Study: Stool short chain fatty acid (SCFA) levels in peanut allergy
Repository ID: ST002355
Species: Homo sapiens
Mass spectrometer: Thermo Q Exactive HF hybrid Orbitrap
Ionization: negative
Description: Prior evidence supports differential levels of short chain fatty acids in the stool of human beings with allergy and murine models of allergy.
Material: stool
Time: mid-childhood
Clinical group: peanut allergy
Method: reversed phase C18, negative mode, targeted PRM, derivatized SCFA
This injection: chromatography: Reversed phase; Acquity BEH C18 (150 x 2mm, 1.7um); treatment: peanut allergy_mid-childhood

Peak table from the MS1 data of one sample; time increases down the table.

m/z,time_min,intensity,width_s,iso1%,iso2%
179.0346,4.02,1.1e4,4,-,-
172.0278,4.02,9.8e3,58,-,-
288.9371,4.03,7.1e3,4,-,-
443.8665,4.03,6.7e3,3,-,-
190.8816,4.05,1.4e4,3,-,-
281.9146,4.05,1.3e4,9,-,-
334.8812,4.06,1.4e4,10,-,-
340.8550,4.06,1.1e4,6,-,-
310.8649,4.06,1.0e4,2,-,-
175.9682,4.06,7.2e3,4,-,-
209.9187,4.07,2.1e4,16,-,-
193.9262,4.07,1.3e4,3,-,-
406.8475,4.07,1.1e4,4,-,-
194.9462,4.07,9.2e3,2,-,-
222.9031,4.07,7.6e3,3,-,-
174.8286,4.07,7.0e3,1,-,-
194.9055,4.08,2.0e4,7,-,-
358.8419,4.08,1.5e4,8,-,-
396.8919,4.08,1.4e4,20,-,-
416.8476,4.08,1.1e4,12,-,-
294.8311,4.08,1.5e4,6,-,-
266.8732,4.08,1.1e4,20,-,-
288.8593,4.08,9.0e3,4,-,-
218.8666,4.08,6.1e3,2,-,-
249.0632,4.08,1.7e4,5,-,-
258.8571,4.08,1.3e4,5,-,-
186.8923,4.08,1.2e4,18,-,-
216.8719,4.08,1.1e4,32,-,-
235.8637,4.08,1.1e4,2,-,-
325.8447,4.08,9.6e3,6,-,-
244.9005,4.08,8.2e3,10,-,-
173.9441,4.09,1.4e4,21,-,-
314.8746,4.09,1.2e4,30,-,-
172.8707,4.09,1.1e4,11,-,-
332.8474,4.09,1.1e4,13,-,-
222.9062,4.09,9.2e3,30,-,-
197.8852,4.09,9.1e3,3,-,-
306.8596,4.09,8.4e3,7,-,-
298.9408,4.09,8.3e3,2,-,-
150.8888,4.09,7.2e3,2,-,-
248.9222,4.09,7.1e3,5,-,-
318.8756,4.09,1.3e4,13,-,-
291.8545,4.09,9.7e3,4,-,-
175.9240,4.10,1.4e4,16,-,-
200.8806,4.10,1.4e4,13,-,-
193.9264,4.10,1.3e4,8,-,-
252.8837,4.10,1.3e4,17,-,-
175.8868,4.10,1.2e4,14,-,-
220.8491,4.10,1.2e4,11,-,-
280.8254,4.10,1.0e4,8,-,-
287.9137,4.10,8.0e3,9,-,-
205.8922,4.10,7.6e3,2,-,-
162.9329,4.10,7.5e3,4,-,-
201.9059,4.10,2.3e4,38,-,-
281.0896,4.10,2.2e4,5,-,-
184.8969,4.10,1.9e4,12,-,-
307.8911,4.10,1.7e4,34,-,-
193.8153,4.10,1.4e4,10,-,-
183.9128,4.10,1.2e4,16,-,-
366.8705,4.10,8.3e3,6,-,-
251.8639,4.11,2.5e4,12,-,-
172.9574,4.11,1.5e4,9,-,-
319.8102,4.11,1.3e4,23,-,-
388.8011,4.11,1.0e4,6,-,-
278.8537,4.11,9.4e3,32,-,-
367.9072,4.11,9.2e3,8,-,-
443.8318,4.11,8.8e3,7,-,-
253.8271,4.11,8.5e3,8,-,-
233.9361,4.11,7.7e3,5,-,-
188.8562,4.11,7.2e3,2,-,-
171.9312,4.11,2.5e4,12,-,-
236.8780,4.11,2.3e4,31,-,-
198.8851,4.11,2.2e4,16,-,-
330.8998,4.11,1.9e4,20,-,-
264.9098,4.11,1.2e4,18,-,-
208.8247,4.11,1.0e4,15,-,-
236.8577,4.11,9.0e3,16,-,-
353.8570,4.11,8.9e3,5,-,-
181.8995,4.11,8.5e3,4,-,-
190.8815,4.11,8.2e3,4,-,-
208.8370,4.12,2.0e4,28,-,-
226.9008,4.12,1.7e4,62,-,-
230.9090,4.12,1.6e4,27,-,-
198.8946,4.12,1.6e4,10,-,-
236.8876,4.12,1.2e4,27,-,-
342.8556,4.12,1.0e4,5,-,-
283.9546,4.12,9.9e3,2,-,-
301.8051,4.12,9.7e3,10,-,-
255.8580,4.12,9.0e3,13,-,-
211.9143,4.12,8.7e3,14,-,-
256.9555,4.12,7.5e3,7,-,-
166.8940,4.12,1.3e4,14,-,-
320.8649,4.12,1.3e4,16,-,-
242.8749,4.12,1.2e4,17,-,-
263.8559,4.12,8.9e3,4,-,-
185.8779,4.12,8.0e3,4,-,-
273.0173,4.12,7.6e3,4,-,-
342.8254,4.13,2.2e4,57,-,-
161.9023,4.13,1.7e4,13,-,-
379.8216,4.13,1.5e4,20,-,-
240.0628,4.13,1.5e4,5,-,-
299.8282,4.13,1.3e4,7,-,-
268.8689,4.13,1.0e4,12,-,-
154.8680,4.13,8.9e3,9,-,-
301.8245,4.13,8.6e3,4,-,-
283.9298,4.13,7.8e3,2,-,-
344.8226,4.13,7.6e3,7,-,-
214.0486,4.13,6.5e3,4,-,-
264.8597,4.13,2.1e4,13,-,-
322.8873,4.13,2.0e4,16,-,-
299.9913,4.13,1.6e4,4,-,-
174.9291,4.13,1.2e4,14,-,-
211.9182,4.13,1.0e4,18,-,-
301.9347,4.13,9.0e3,2,-,-
210.8341,4.13,8.2e3,9,-,-
212.9790,4.13,8.1e3,2,-,-
446.9068,4.13,6.3e3,3,-,-
253.8610,4.14,2.5e4,17,-,-
233.8563,4.14,1.6e4,25,-,-
191.8674,4.14,1.0e4,19,-,-
234.9295,4.14,1.0e4,17,-,-
213.8971,4.14,8.2e3,3,-,-
267.9533,4.14,7.7e3,4,-,-
210.9402,4.14,7.2e3,3,-,-
230.9138,4.14,6.8e3,6,-,-
377.8445,4.14,1.9e4,22,-,-
150.9337,4.14,1.5e4,14,-,-
266.8551,4.14,1.0e4,6,-,-
186.9140,4.14,9.9e3,29,-,-
171.0069,4.14,8.1e3,7,-,-
355.8626,4.15,2.4e4,24,-,-
235.9904,4.15,2.3e4,9,-,-
190.9469,4.15,1.9e4,16,-,-
357.8581,4.15,1.2e4,13,-,-
227.9128,4.15,9.4e3,12,-,-
207.8899,4.15,6.7e3,4,-,-
309.8706,4.15,2.4e4,58,-,-
171.9464,4.15,2.0e4,17,-,-
259.8564,4.15,1.9e4,39,-,-
161.9130,4.15,1.8e4,29,-,-
308.8906,4.15,1.0e4,17,-,-
410.8133,4.15,9.4e3,47,-,-
218.8674,4.15,9.4e3,3,-,-
188.9490,4.15,8.0e3,2,-,-
330.8393,4.15,7.9e3,4,-,-
150.9156,4.15,6.5e3,1,-,-
256.8468,4.16,2.6e4,19,-,-
392.8471,4.16,1.2e4,18,-,-
220.9500,4.16,1.1e4,15,-,-
265.8868,4.16,9.2e3,11,-,-
217.8838,4.16,8.9e3,6,-,-
387.8347,4.16,8.6e3,6,-,-
156.9869,4.16,8.0e3,5,-,-
225.0618,4.16,7.9e3,5,-,-
266.9243,4.16,7.5e3,8,-,-
163.9407,4.16,2.5e4,41,-,-
272.9216,4.16,1.1e4,31,-,-
169.9069,4.16,1.0e4,27,-,-
155.0455,4.16,8.3e3,4,-,-
324.8827,4.16,8.0e3,17,-,-
225.8462,4.16,7.8e3,4,-,-
379.8401,4.16,7.4e3,5,-,-
195.9068,4.16,1.6e4,22,-,-
195.9243,4.16,1.3e4,18,-,-
359.8533,4.16,8.9e3,10,-,-
222.9157,4.16,8.4e3,8,-,-
200.9330,4.16,6.6e3,1,-,-
314.8512,4.17,1.9e4,30,-,-
321.9431,4.17,1.4e4,26,-,-
208.8400,4.17,1.1e4,23,-,-
181.9315,4.17,1.0e4,26,-,-
253.8196,4.17,9.4e3,21,-,-
323.9011,4.17,8.7e3,5,-,-
199.8508,4.17,6.0e3,5,-,-
321.9042,4.17,1.8e4,35,-,-
237.9077,4.17,9.6e3,34,-,-
239.1290,4.17,8.2e3,37,-,-
223.9023,4.18,2.3e4,4,-,-
181.8385,4.18,1.2e4,17,-,-
291.8751,4.18,1.2e4,34,-,-
194.9328,4.18,9.1e3,31,-,-
211.9924,4.18,8.1e3,6,-,-
163.8463,4.18,1.4e4,11,-,-
273.9238,4.18,1.1e4,31,-,-
306.8596,4.18,7.5e3,3,-,-
259.8827,4.18,6.3e3,5,-,-
287.0890,4.18,5.6e3,3,-,-
287.9064,4.19,2.4e4,67,-,-
198.9222,4.19,1.2e4,20,-,-
255.8821,4.19,7.6e3,2,-,-
340.8601,4.19,1.1e4,12,-,-
233.9126,4.19,8.0e3,7,-,-
172.8315,4.19,7.0e3,7,-,-
223.8481,4.20,1.4e4,31,-,-
299.8282,4.20,1.2e4,18,-,-
258.8193,4.20,9.1e3,13,-,-
185.8779,4.20,8.2e3,4,-,-
209.9293,4.20,8.2e3,7,-,-
160.9173,4.20,8.2e3,4,-,-
197.0429,4.20,7.4e3,6,-,-
342.8438,4.20,7.3e3,3,-,-
273.8849,4.20,6.5e3,2,-,-
363.8701,4.20,6.4e3,2,-,-
336.8915,4.20,6.2e3,3,-,-
311.8524,4.20,2.2e4,16,-,-
177.9405,4.20,9.4e3,22,-,-
174.8634,4.20,9.3e3,2,-,-
266.8551,4.20,7.8e3,6,-,-
223.9021,4.21,2.4e4,3,-,-
323.1115,4.21,2.3e4,4,-,-
207.8778,4.21,1.7e4,19,-,-
199.9361,4.21,6.9e3,2,-,-
198.8082,4.21,6.7e3,2,-,-
308.1002,4.21,5.6e3,2,-,-
216.8689,4.21,1.3e4,23,-,-
233.1225,4.21,7.7e3,4,-,-
171.0270,4.21,7.7e3,5,-,-
276.9226,4.21,6.6e3,1,-,-
150.9156,4.21,6.5e3,2,-,-
161.8492,4.22,1.7e4,20,-,-
378.7793,4.22,1.3e4,12,-,-
194.9269,4.22,1.0e4,17,-,-
366.8704,4.22,6.4e3,5,-,-
173.0814,4.22,6.2e3,3,-,-
282.9541,4.22,2.5e4,67,-,-
291.8842,4.22,1.5e4,38,-,-
239.8874,4.22,9.9e3,43,-,-
212.9108,4.22,7.7e3,60,-,-
492.8065,4.22,5.8e3,2,-,-
345.8649,4.23,8.6e3,19,-,-
445.8325,4.23,8.3e3,2,-,-
188.9073,4.23,8.1e3,7,-,-
155.9308,4.23,1.5e4,35,-,-
206.8430,4.23,1.2e4,25,-,-
292.9095,4.23,1.2e4,35,-,-
406.2581,4.23,9.9e3,3,-,-
214.8593,4.23,9.6e3,11,-,-
299.8418,4.23,8.5e3,4,-,-
333.9301,4.23,7.7e3,3,-,-
283.9546,4.24,1.0e4,25,-,-
316.8494,4.24,9.7e3,33,-,-
231.8634,4.24,9.6e3,39,-,-
203.8794,4.24,9.6e3,37,-,-
240.9030,4.24,9.5e3,29,-,-
353.8570,4.24,8.2e3,8,-,-
390.0623,4.24,8.1e3,4,-,-
218.8667,4.24,7.9e3,6,-,-
188.9512,4.24,6.5e3,2,-,-
369.8617,4.24,6.2e3,2,-,-
283.9298,4.25,9.6e3,48,-,-
387.8347,4.25,7.0e3,10,-,-
403.8791,4.25,1.6e4,67,-,-
231.8539,4.25,1.4e4,33,-,-
223.9181,4.25,9.9e3,31,-,-
297.8465,4.25,6.9e3,4,-,-
317.9456,4.25,1.1e4,26,-,-
253.9040,4.25,6.4e3,5,-,-
242.8875,4.26,9.1e3,23,-,-
174.8635,4.26,6.7e3,6,-,-
163.0395,4.26,6.1e3,2,-,-
235.9909,4.26,2.4e4,6,-,-
363.8703,4.26,9.8e3,2,-,-
218.8667,4.26,9.8e3,12,-,-
344.8226,4.26,9.2e3,8,-,-
259.9101,4.26,7.4e3,3,-,-
256.8899,4.26,7.1e3,4,-,-
327.8599,4.26,6.8e3,9,-,-
269.9821,4.26,6.2e3,12,-,-
187.0067,4.26,6.0e3,2,-,-
169.0501,4.26,5.9e3,4,-,-
157.9306,4.27,7.4e3,4,-,-
230.9138,4.27,7.2e3,3,-,-
255.9515,4.27,7.1e3,6,-,-
236.9444,4.27,5.6e3,2,-,-
352.8726,4.27,2.4e4,51,-,-
288.9371,4.27,6.5e3,3,-,-
200.9194,4.27,5.8e3,2,-,-
207.9845,4.28,1.7e4,6,-,-
295.8822,4.28,1.1e4,21,-,-
235.8641,4.28,9.4e3,2,-,-
369.9064,4.28,7.0e3,5,-,-
207.8795,4.28,6.6e3,2,-,-
181.9468,4.28,1.2e4,8,-,-
160.9174,4.28,8.2e3,2,-,-
323.9012,4.28,8.0e3,34,-,-
342.8439,4.28,6.9e3,4,-,-
340.8602,4.28,6.8e3,2,-,-
254.0786,4.28,6.7e3,2,-,-
240.8710,4.29,9.3e3,31,-,-
228.9030,4.29,6.8e3,1,-,-
211.0472,4.29,6.7e3,2,-,-
369.8617,4.29,6.3e3,2,-,-
180.9231,4.29,2.6e4,8,-,-
248.9190,4.29,1.0e4,54,-,-
216.9094,4.29,8.7e3,5,-,-
175.9413,4.29,8.4e3,12,-,-
165.0412,4.29,7.9e3,3,-,-
225.0619,4.29,7.0e3,3,-,-
174.8286,4.29,5.9e3,3,-,-
399.9206,4.29,1.5e4,87,-,-
337.8896,4.29,1.2e4,45,-,-
294.9864,4.29,8.4e3,9,-,-
297.9011,4.29,7.8e3,5,-,-
445.8322,4.29,6.7e3,4,-,-
222.9158,4.30,8.3e3,1,-,-
218.8690,4.30,7.4e3,5,-,-
285.9273,4.30,7.2e3,7,-,-
200.9330,4.30,6.1e3,4,-,-
301.8052,4.30,6.0e3,4,-,-
207.7833,4.30,5.8e3,1,-,-
210.9404,4.30,5.5e3,2,-,-
205.7872,4.30,5.3e3,12,-,-
281.0897,4.30,1.9e4,4,-,-
283.9474,4.30,1.7e4,70,-,-
200.8898,4.30,1.0e4,25,-,-
209.9294,4.30,7.8e3,8,-,-
167.0205,4.30,6.5e3,3,-,-
243.9265,4.31,1.0e4,29,-,-
305.9184,4.31,9.8e3,49,-,-
266.9243,4.31,8.0e3,42,-,-
327.8600,4.31,7.5e3,9,-,-
255.8821,4.31,6.6e3,2,-,-
222.9837,4.31,6.5e3,4,-,-
210.8342,4.31,6.1e3,3,-,-
261.9202,4.31,6.8e3,5,-,-
190.9211,4.31,6.5e3,3,-,-
155.8735,4.31,6.5e3,2,-,-
306.8596,4.31,6.5e3,5,-,-
197.0429,4.31,6.4e3,2,-,-
230.9138,4.31,6.4e3,9,-,-
237.8714,4.31,5.8e3,4,-,-
185.0816,4.31,5.6e3,6,-,-
215.9049,4.32,9.6e3,13,-,-
186.9337,4.32,7.0e3,6,-,-
235.9923,4.32,1.9e4,5,-,-
363.8701,4.32,8.4e3,26,-,-
375.8631,4.32,7.1e3,4,-,-
214.8594,4.32,6.7e3,3,-,-
285.0010,4.32,6.4e3,2,-,-
225.8462,4.32,6.3e3,2,-,-
287.0891,4.32,6.1e3,4,-,-
267.9534,4.32,5.5e3,2,-,-
492.8067,4.32,5.3e3,2,-,-
287.9166,4.33,7.3e3,4,-,-
416.8477,4.33,7.2e3,7,-,-
160.9168,4.33,7.0e3,5,-,-
163.0395,4.33,7.0e3,3,-,-
211.9144,4.33,6.8e3,2,-,-
336.8914,4.33,6.3e3,5,-,-
255.9187,4.33,6.7e3,7,-,-
272.9253,4.33,6.5e3,2,-,-
199.9361,4.34,8.2e3,21,-,-
353.8574,4.34,7.9e3,5,-,-
446.9070,4.34,6.4e3,2,-,-
249.9642,4.34,6.2e3,4,-,-
168.9805,4.34,6.2e3,2,-,-
377.8679,4.34,5.4e3,4,-,-
269.9265,4.34,1.0e4,21,-,-
236.9444,4.34,6.3e3,6,-,-
221.0042,4.34,5.6e3,3,-,-
429.8605,4.34,5.5e3,6,-,-
234.9344,4.35,1.2e4,67,-,-
332.8474,4.35,8.5e3,2,-,-
289.0243,4.35,1.6e4,3,-,-
187.8940,4.35,1.2e4,39,-,-
359.8719,4.35,8.7e3,62,-,-
222.9158,4.35,6.8e3,8,-,-
185.0064,4.35,6.8e3,1,-,-
286.9128,4.35,1.3e4,51,-,-
207.9859,4.35,1.0e4,6,-,-
272.8994,4.35,1.0e4,31,-,-
299.8418,4.35,8.2e3,6,-,-
227.9129,4.35,8.1e3,9,-,-
155.8735,4.35,8.1e3,2,-,-
174.9974,4.35,6.0e3,5,-,-
277.9371,4.35,5.4e3,4,-,-
197.8853,4.35,5.3e3,3,-,-
350.8590,4.36,2.2e4,66,-,-
420.8604,4.36,1.1e4,38,-,-
179.8919,4.36,1.0e4,28,-,-
225.0078,4.36,1.0e4,3,-,-
418.8469,4.36,6.8e3,7,-,-
199.0470,4.36,6.7e3,13,-,-
255.8821,4.36,5.7e3,7,-,-
163.0394,4.36,7.8e3,5,-,-
333.9303,4.36,7.1e3,2,-,-
411.8556,4.36,6.5e3,5,-,-
236.9993,4.36,6.4e3,7,-,-
222.9112,4.36,5.9e3,5,-,-
235.8618,4.37,2.5e4,19,-,-
304.9178,4.37,1.5e4,77,-,-
252.8840,4.37,7.9e3,9,-,-
211.9924,4.37,6.8e3,23,-,-
217.8839,4.37,6.0e3,5,-,-
197.0429,4.37,9.3e3,23,-,-
174.9145,4.37,9.0e3,19,-,-
235.9625,4.37,8.7e3,17,-,-
259.9100,4.37,6.0e3,2,-,-
488.8296,4.38,1.3e4,59,-,-
276.9226,4.38,7.8e3,8,-,-
